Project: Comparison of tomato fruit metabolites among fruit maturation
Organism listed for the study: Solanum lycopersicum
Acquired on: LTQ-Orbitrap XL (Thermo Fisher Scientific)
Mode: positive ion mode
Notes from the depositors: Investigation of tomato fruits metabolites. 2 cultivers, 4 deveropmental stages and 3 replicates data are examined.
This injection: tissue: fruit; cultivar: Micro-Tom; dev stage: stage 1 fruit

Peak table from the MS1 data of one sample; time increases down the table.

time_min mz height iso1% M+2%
17.69 611.138 1.7e5 30 -
17.69 129.055 4.4e4 - -
17.69 465.083 3.9e4 - -
17.72 576.271 4.5e4 - -
17.75 602.244 5.8e4 - -
17.77 388.160 2.4e5 19 -
17.77 371.206 1.1e5 15 -
17.80 272.186 2.0e5 14 -
17.80 209.154 7.1e4 - -
17.80 517.275 6.3e4 19 -
17.80 981.918 5.5e4 61 -
17.80 654.948 5.2e4 64 -
17.80 338.196 5.0e4 - -
17.82 785.736 1.4e5 - -
17.82 786.136 9.7e4 - -
17.82 785.535 8.8e4 30 -
17.82 785.335 4.9e4 71 -
17.82 981.667 4.8e4 82 -
17.85 785.936 9.5e4 - -
17.85 435.242 8.7e4 - -
17.85 235.175 3.8e4 - -
17.94 183.102 7.0e4 - -
17.97 436.218 3.7e5 20 -
17.97 595.166 3.0e5 32 -
17.97 608.234 1.2e5 28 -
17.97 624.268 4.9e4 - -
17.97 518.259 4.8e4 - -
18.00 287.055 1.4e5 13 -
18.05 177.055 4.6e4 - -
18.05 600.265 3.8e4 - -
18.08 330.133 1.9e5 23 -
18.08 207.159 1.4e5 - -
18.08 224.186 5.0e4 - -
18.14 366.176 4.6e4 - -
18.17 506.223 1.1e5 - -
18.17 235.184 4.4e4 - -
18.17 609.218 4.2e4 - -
18.17 626.244 4.1e4 - -
18.20 249.060 1.0e5 - -
18.20 419.191 9.6e4 - -
